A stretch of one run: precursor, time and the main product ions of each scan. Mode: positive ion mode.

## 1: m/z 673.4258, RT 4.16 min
(87.0418,5)
(89.0564,5)
(101.0569,6)
(103.0750,10)
(133.0863,4)
(175.0985,7)
(187.1165,9)
(198.1334,4)
(219.1586,4)
(253.1470,4)
(312.9126,4)
(458.9201,4)
(671.3969,7)
(673.4224,100)

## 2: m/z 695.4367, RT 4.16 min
(147.0965,5)
(188.1026,4)
(191.1246,6)
(220.1524,4)
(227.1276,6)
(293.1993,5)
(311.2085,4)
(429.8658,4)
(496.0901,4)
(691.4222,4)
(692.9525,5)
(693.4226,4)
(693.4579,6)
(695.4393,100)

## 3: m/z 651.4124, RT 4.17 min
(83.0843,4)
(89.0576,4)
(103.0602,3)
(103.0742,6)
(117.0864,5)
(133.0849,4)
(147.0975,3)
(172.1057,3)
(191.1287,3)
(198.1397,3)
(203.1287,3)
(220.1636,3)
(341.2183,3)
(651.4114,100)

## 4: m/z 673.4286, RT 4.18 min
(103.0729,7)
(132.9898,4)
(141.0903,4)
(169.1170,5)
(219.0250,4)
(221.1361,5)
(224.1323,4)
(224.9765,4)
(363.2245,4)
(436.2628,4)
(537.1016,4)
(670.4169,6)
(670.9687,6)
(673.4214,100)

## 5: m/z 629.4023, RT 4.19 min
(87.0440,3)
(89.0561,6)
(103.0709,4)
(133.0845,4)
(147.0983,7)
(207.1392,3)
(212.1532,3)
(238.1252,3)
(247.1533,3)
(260.1400,3)
(297.1906,4)
(569.1784,3)
(626.3857,3)
(629.3965,100)

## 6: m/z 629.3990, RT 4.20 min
(89.0592,3)
(101.1005,2)
(103.0751,2)
(133.0877,9)
(191.1232,3)
(209.0518,3)
(230.1196,3)
(271.1872,2)
(325.7163,3)
(327.1900,3)
(369.2496,3)
(569.3423,3)
(593.3644,4)
(629.3972,100)

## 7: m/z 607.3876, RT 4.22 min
(87.0781,4)
(89.0594,4)
(115.0696,3)
(165.1022,3)
(249.1783,4)
(494.6974,4)
(496.2993,3)
(503.1794,5)
(503.2496,3)
(513.1620,4)
(604.8752,3)
(605.3112,3)
(605.3857,9)
(607.3848,100)

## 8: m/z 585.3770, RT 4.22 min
(89.0584,6)
(103.0739,7)
(115.0756,3)
(133.0884,5)
(147.1048,6)
(181.1317,3)
(185.1128,3)
(231.1466,3)
(259.1685,3)
(299.1413,11)
(329.1949,5)
(558.0284,3)
(583.3436,3)
(585.3710,100)

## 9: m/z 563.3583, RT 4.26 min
(91.0619,2)
(133.0841,3)
(142.9399,2)
(145.1180,4)
(147.1033,5)
(172.1046,2)
(175.1340,2)
(179.1135,3)
(293.1984,3)
(431.2719,2)
(463.2607,2)
(513.2933,3)
(561.3388,4)
(563.3578,100)

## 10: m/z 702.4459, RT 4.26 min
(83.0254,5)
(147.1064,6)
(157.1002,6)
(175.1289,6)
(179.1259,5)
(235.1627,6)
(292.2195,5)
(293.2125,5)
(385.2542,6)
(644.0155,43)
(645.0142,14)
(672.3994,5)
(700.4255,7)
(702.4453,100)

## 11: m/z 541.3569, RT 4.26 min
(82.0319,23)
(89.0586,24)
(103.0757,100)
(129.0915,33)
(133.0787,54)
(216.9883,25)
(237.1903,26)
(282.8694,26)
(337.1959,28)
(434.0192,31)
(444.3455,25)
(449.1966,24)
(505.3411,26)
(538.8396,49)

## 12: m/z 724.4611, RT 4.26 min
(87.0813,5)
(117.0890,4)
(135.0016,4)
(193.1085,5)
(220.1457,4)
(238.1503,5)
(296.1633,4)
(533.3322,6)
(535.5983,4)
(584.2182,4)
(615.3560,4)
(721.4485,5)
(722.4821,10)
(724.4581,100)

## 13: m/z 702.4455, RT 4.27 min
(103.0740,6)
(133.0890,12)
(175.1315,4)
(205.1395,8)
(220.1473,5)
(337.2224,5)
(544.9806,4)
(644.0132,19)
(644.9870,5)
(699.9847,6)
(700.3613,7)
(700.4825,5)
(700.9410,5)
(702.4410,100)

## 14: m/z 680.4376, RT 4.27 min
(77.0611,4)
(103.0767,19)
(117.0856,8)
(135.0858,5)
(147.1018,9)
(148.1069,6)
(183.1322,6)
(217.1457,5)
(227.1547,5)
(303.0947,5)
(413.9579,6)
(522.3408,5)
(644.9105,6)
(680.4313,100)

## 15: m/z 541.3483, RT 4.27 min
(133.0827,4)
(147.1027,11)
(177.1141,5)
(214.0761,5)
(237.1040,4)
(313.2118,5)
(327.0840,5)
(390.2346,5)
(446.1731,4)
(460.9226,4)
(475.3412,6)
(515.9442,6)
(539.2504,5)
(541.3459,100)

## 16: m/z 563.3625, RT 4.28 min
(84.0765,6)
(89.0578,7)
(145.0874,6)
(186.0214,6)
(186.1129,7)
(201.1303,7)
(208.1367,8)
(248.0830,7)
(329.1932,7)
(399.1643,5)
(409.3051,10)
(516.2288,5)
(531.0879,6)
(563.3553,100)

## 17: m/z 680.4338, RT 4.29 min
(89.0577,6)
(133.0882,4)
(176.1203,3)
(180.1048,2)
(189.1258,2)
(191.1335,2)
(245.1541,2)
(256.1852,2)
(297.1594,2)
(537.9681,2)
(574.6647,2)
(637.4165,2)
(677.9371,4)
(680.4340,100)

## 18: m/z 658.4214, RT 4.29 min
(103.0736,7)
(133.0860,6)
(145.1023,5)
(159.1380,5)
(165.1008,5)
(325.2580,5)
(409.2938,5)
(419.2601,4)
(446.9473,4)
(480.2002,4)
(491.0075,4)
(621.9028,5)
(656.4254,6)
(658.4187,100)

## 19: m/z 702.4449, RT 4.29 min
(101.0941,7)
(209.1286,6)
(289.1604,7)
(299.1469,7)
(325.2053,8)
(351.2371,7)
(484.2983,7)
(595.8856,7)
(631.3933,7)
(644.0123,15)
(676.4103,6)
(685.2769,7)
(699.4185,10)
(702.4468,100)

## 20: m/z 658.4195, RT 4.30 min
(103.0709,3)
(133.0866,7)
(138.0956,2)
(145.1221,3)
(147.1005,4)
(161.1204,4)
(191.1285,4)
(202.1200,3)
(229.1544,3)
(385.2007,3)
(575.8646,3)
(615.3946,3)
(655.8981,3)
(658.4197,100)

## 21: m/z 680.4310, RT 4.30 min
(87.0785,5)
(133.0847,4)
(147.1006,6)
(191.1256,4)
(199.0939,4)
(207.1801,4)
(274.0956,4)
(291.1560,5)
(318.7010,4)
(541.3237,4)
(546.8488,4)
(550.7545,4)
(614.9006,4)
(680.4385,100)

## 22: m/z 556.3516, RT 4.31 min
(87.0777,3)
(103.0756,4)
(117.0561,3)
(147.1034,4)
(177.1123,3)
(186.1259,5)
(187.1112,3)
(449.8115,3)
(521.8657,4)
(554.0070,3)
(554.3099,5)
(554.3458,4)
(554.6782,3)
(556.3491,100)

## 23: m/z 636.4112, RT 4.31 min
(89.0622,6)
(95.0792,4)
(101.0942,3)
(103.0731,7)
(131.1098,6)
(133.0867,3)
(147.0987,7)
(160.1167,3)
(161.1179,3)
(205.1437,3)
(281.1712,3)
(285.1284,3)
(633.9047,3)
(636.4040,100)

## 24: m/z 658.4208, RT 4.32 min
(89.0576,14)
(103.0737,10)
(133.0837,10)
(173.1203,4)
(205.1462,7)
(267.1757,4)
(285.1973,5)
(481.0613,4)
(526.3933,4)
(655.9354,5)
(656.3687,4)
(656.4234,4)
(656.4680,7)
(658.4169,100)

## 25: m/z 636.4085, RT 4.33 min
(103.0729,5)
(117.0926,4)
(133.0892,2)
(147.1025,7)
(179.1166,2)
(191.1208,3)
(287.1947,3)
(398.8932,3)
(474.2069,2)
(570.6544,3)
(607.3735,3)
(633.4261,4)
(633.9343,4)
(636.4056,100)

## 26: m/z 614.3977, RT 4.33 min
(81.0303,68)
(87.0612,49)
(89.0616,62)
(103.0755,59)
(165.0971,56)
(191.1261,73)
(198.1368,48)
(227.1237,53)
(270.9560,48)
(438.1075,51)
(572.3376,68)
(584.6369,58)
(603.8968,49)
(611.8922,100)

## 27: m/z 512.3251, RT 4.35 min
(89.0564,7)
(177.1120,5)
(194.1208,4)
(263.1503,4)
(353.2291,4)
(369.0279,4)
(455.2320,3)
(462.0309,3)
(509.2626,6)
(509.8300,5)
(509.9809,8)
(510.3126,5)
(510.6500,7)
(512.3239,100)

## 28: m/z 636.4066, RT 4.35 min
(89.0587,3)
(131.0723,3)
(133.0806,3)
(155.0867,3)
(194.1026,4)
(221.1423,3)
(320.2228,4)
(325.2006,4)
(400.7511,3)
(535.0314,4)
(607.3691,4)
(633.9290,5)
(634.4063,3)
(636.4055,100)

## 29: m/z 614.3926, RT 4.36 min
(81.0290,4)
(89.0574,7)
(103.0738,6)
(131.1076,4)
(133.0829,4)
(175.1383,4)
(192.1353,6)
(233.1370,4)
(317.2283,4)
(546.1115,4)
(568.5564,4)
(585.8845,4)
(594.0090,4)
(614.3883,100)

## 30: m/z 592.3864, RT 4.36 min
(89.0585,4)
(129.0885,7)
(134.0961,5)
(147.0999,8)
(202.1015,5)
(205.1450,7)
(238.1481,5)
(252.1371,5)
(279.2307,5)
(310.7159,6)
(365.2472,6)
(369.1784,5)
(556.8624,9)
(592.3779,100)

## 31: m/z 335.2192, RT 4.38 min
(91.1099,5)
(111.0770,12)
(176.0872,11)
(192.1146,10)
(208.0900,10)
(248.9059,5)
(272.9651,15)
(299.2042,6)
(333.1418,7)
(333.2041,48)
(333.2384,22)
(335.2235,100)

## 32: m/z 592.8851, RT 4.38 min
(89.0604,18)
(101.0946,21)
(129.0787,9)
(147.1025,24)
(159.1011,13)
(176.1192,15)
(178.1230,9)
(249.1648,12)
(258.2019,10)
(259.1564,11)
(271.1523,15)
(591.3038,10)
(591.3356,19)
(592.8796,100)

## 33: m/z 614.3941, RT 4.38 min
(87.0454,5)
(103.0758,6)
(133.0873,6)
(161.1202,5)
(179.1186,4)
(216.1377,4)
(379.1807,4)
(421.2208,3)
(577.7841,6)
(611.9011,4)
(611.9418,5)
(612.0175,4)
(612.3623,3)
(614.3909,100)

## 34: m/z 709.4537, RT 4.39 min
(131.0742,4)
(133.0631,4)
(171.1193,4)
(191.1292,4)
(194.1252,5)
(209.1269,3)
(223.1394,5)
(361.1786,3)
(418.1725,4)
(541.9992,4)
(649.8818,3)
(655.4769,4)
(707.4443,7)
(709.4545,100)

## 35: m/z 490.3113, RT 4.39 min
(103.0373,9)
(103.0716,8)
(113.0564,8)
(131.1075,16)
(191.1296,17)
(223.1424,11)
(253.1968,9)
(377.2879,10)
(404.0436,8)
(406.2570,8)
(487.2897,9)
(487.7979,8)
(488.2863,11)
(490.3086,100)

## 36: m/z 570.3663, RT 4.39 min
(89.0575,7)
(101.0943,16)
(123.1212,6)
(147.1055,14)
(161.1284,6)
(175.1331,10)
(216.1335,6)
(253.8261,6)
(263.1786,5)
(313.2714,7)
(335.0000,5)
(411.0077,7)
(417.2323,5)
(570.3653,100)

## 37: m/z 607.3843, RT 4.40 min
(89.0573,8)
(101.0558,4)
(115.1118,5)
(133.0869,6)
(147.0999,9)
(172.1054,4)
(203.1656,4)
(257.1360,4)
(259.1602,5)
(431.8698,4)
(527.2087,4)
(547.3277,4)
(591.3137,4)
(607.3830,100)

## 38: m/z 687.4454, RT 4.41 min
(89.0572,6)
(120.9389,4)
(133.0830,5)
(147.1019,16)
(187.1150,4)
(192.1283,4)
(223.1451,5)
(379.1844,5)
(450.6788,4)
(570.3922,4)
(651.9390,6)
(684.4217,4)
(685.4487,6)
(687.4363,100)

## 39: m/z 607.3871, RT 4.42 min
(89.0576,8)
(136.9325,5)
(145.1190,7)
(157.1025,4)
(159.1030,4)
(203.1292,4)
(245.1311,5)
(281.1987,6)
(429.2898,4)
(443.3099,4)
(570.8823,7)
(604.3839,5)
(605.3977,7)
(607.3856,100)

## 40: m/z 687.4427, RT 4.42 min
(87.0787,8)
(89.0561,8)
(133.0863,15)
(180.1463,6)
(213.1062,5)
(216.1463,7)
(323.7340,5)
(332.7130,5)
(423.2342,5)
(524.2726,7)
(527.3299,5)
(607.4136,6)
(684.9582,10)
(687.4339,100)

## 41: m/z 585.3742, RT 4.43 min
(87.0428,3)
(89.0576,6)
(133.0834,4)
(145.1201,5)
(147.1015,5)
(161.1182,4)
(172.1099,4)
(244.1526,4)
(273.1378,3)
(284.1241,3)
(299.1358,7)
(479.4809,4)
(583.2587,5)
(585.3705,100)

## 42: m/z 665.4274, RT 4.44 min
(101.0617,7)
(147.1013,8)
(169.1121,4)
(191.1268,5)
(201.1349,4)
(221.1447,4)
(263.1754,3)
(325.2148,5)
(366.8636,3)
(530.3539,3)
(622.0432,4)
(639.5533,5)
(642.2408,4)
(665.4276,100)

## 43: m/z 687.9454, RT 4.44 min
(87.0760,12)
(89.0595,10)
(94.0391,7)
(103.0539,7)
(103.0731,7)
(147.0988,9)
(191.1313,12)
(249.1689,7)
(259.1660,8)
(282.1811,7)
(294.1983,9)
(355.1677,8)
(489.2959,7)
(687.9429,100)

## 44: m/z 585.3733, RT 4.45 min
(89.0564,7)
(133.0890,4)
(299.0477,3)
(299.1329,3)
(315.1975,6)
(419.0880,4)
(452.8448,4)
(486.4756,4)
(506.0599,4)
(546.4309,4)
(555.3437,3)
(583.2585,6)
(583.3793,5)
(585.3686,100)

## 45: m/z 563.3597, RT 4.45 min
(89.0577,5)
(101.0594,5)
(103.0740,3)
(115.1058,4)
(148.1028,3)
(159.1392,4)
(165.0993,3)
(295.2284,3)
(317.1798,3)
(325.1845,3)
(456.5464,3)
(469.2294,3)
(561.3738,3)
(563.3565,100)

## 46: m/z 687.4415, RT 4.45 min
(87.0418,9)
(129.0885,9)
(133.0841,17)
(172.1128,11)
(187.1095,11)
(203.1657,10)
(318.1824,11)
(493.3148,10)
(639.7520,9)
(640.1008,10)
(664.1810,9)
(666.3771,15)
(684.9164,13)
(687.4419,100)

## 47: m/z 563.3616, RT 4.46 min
(89.0583,8)
(101.0938,5)
(133.0844,5)
(145.1243,3)
(159.1375,3)
(177.1152,3)
(189.1463,4)
(246.1618,3)
(266.1787,3)
(289.1530,3)
(503.3171,4)
(540.3288,3)
(549.2288,3)
(563.3586,100)

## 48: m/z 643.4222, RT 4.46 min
(89.0574,5)
(103.0746,7)
(129.0895,6)
(133.0918,4)
(161.1101,4)
(189.1326,4)
(216.1422,4)
(463.2194,5)
(479.7052,4)
(537.8155,6)
(571.8493,4)
(607.3777,5)
(641.3879,4)
(643.4128,100)

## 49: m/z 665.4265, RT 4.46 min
(89.0569,14)
(101.0587,9)
(101.0940,8)
(103.0758,14)
(145.1217,7)
(147.0988,9)
(191.1255,10)
(203.1648,7)
(205.1447,7)
(575.3372,6)
(614.3831,6)
(651.4036,6)
(662.3923,11)
(665.4244,100)

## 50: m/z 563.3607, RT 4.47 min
(85.0599,4)
(87.0609,4)
(89.0580,6)
(133.0862,9)
(159.1408,8)
(169.1201,7)
(191.1293,7)
(265.2073,4)
(280.1630,5)
(451.2330,5)
(527.3218,4)
(549.3310,5)
(560.3925,6)
(563.3568,100)

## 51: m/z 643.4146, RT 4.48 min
(89.0573,5)
(103.0747,5)
(164.1095,5)
(172.0838,6)
(176.1220,7)
(201.1302,5)
(237.1582,6)
(244.1494,5)
(286.9882,5)
(291.2221,6)
(371.1588,6)
(599.8800,6)
(640.3951,7)
(643.4139,100)

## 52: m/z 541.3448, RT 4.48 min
(97.0643,4)
(119.0881,4)
(147.1005,6)
(159.1426,5)
(205.1282,5)
(237.1577,5)
(238.1633,5)
(274.2123,4)
(324.1586,4)
(357.2053,4)
(447.2515,5)
(498.6079,4)
(539.3366,6)
(541.3459,100)

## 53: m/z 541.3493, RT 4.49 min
(89.0574,4)
(133.0871,5)
(159.1366,5)
(161.1216,6)
(235.8766,4)
(259.1509,4)
(259.1788,4)
(260.1797,4)
(322.7282,4)
(478.5175,4)
(519.1772,4)
(539.3274,5)
(539.6624,8)
(541.3469,100)

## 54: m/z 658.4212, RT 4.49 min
(87.0357,4)
(101.0948,4)
(133.0838,7)
(147.1044,4)
(156.9544,4)
(220.1503,4)
(275.1638,5)
(286.0572,4)
(606.5954,4)
(612.1669,4)
(621.3943,4)
(630.9343,4)
(655.9428,6)
(658.4172,100)

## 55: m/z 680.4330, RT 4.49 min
(87.0787,7)
(99.0755,6)
(129.0923,12)
(172.1046,8)
(187.1147,7)
(194.1254,6)
(230.1562,6)
(345.1813,6)
(422.7898,7)
(549.3419,7)
(643.9284,6)
(644.0244,14)
(678.0651,6)
(680.4282,100)

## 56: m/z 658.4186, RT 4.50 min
(90.0634,3)
(102.0994,3)
(103.0762,6)
(145.1242,5)
(151.0835,3)
(161.1156,4)
(189.1515,3)
(241.1223,3)
(447.9924,3)
(459.2779,3)
(500.3048,3)
(538.7819,3)
(635.3597,3)
(658.4185,100)

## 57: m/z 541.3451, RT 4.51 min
(169.1156,6)
(177.1116,6)
(203.1659,5)
(261.2046,5)
(279.1828,6)
(339.2581,5)
(343.9821,9)
(371.2381,5)
(408.9064,5)
(496.5594,7)
(538.8419,5)
(539.3432,18)
(539.6673,7)
(541.3450,100)

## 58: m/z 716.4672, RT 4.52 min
(89.0563,40)
(103.0759,93)
(117.0883,54)
(121.0509,38)
(159.1370,34)
(179.1159,52)
(300.7047,51)
(312.9718,34)
(347.7374,40)
(361.2369,42)
(418.9781,34)
(683.4025,40)
(713.4866,67)
(714.4653,100)

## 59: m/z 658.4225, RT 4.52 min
(89.0569,4)
(145.1262,3)
(158.0948,4)
(167.1152,3)
(203.1722,4)
(237.1605,3)
(361.1371,4)
(612.3565,3)
(627.8577,3)
(637.9841,4)
(655.3231,3)
(656.1010,3)
(656.4147,5)
(658.4182,100)

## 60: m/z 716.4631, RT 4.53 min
(123.0902,5)
(161.1254,7)
(176.0993,5)
(191.1318,5)
(205.1503,6)
(219.1550,6)
(238.1505,8)
(517.3403,7)
(519.8336,7)
(557.1203,5)
(713.3937,5)
(713.4477,9)
(714.9424,6)
(716.4579,100)

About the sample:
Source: Homo sapiens
Mass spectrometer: maXis
Dataset: DrugMetabolism
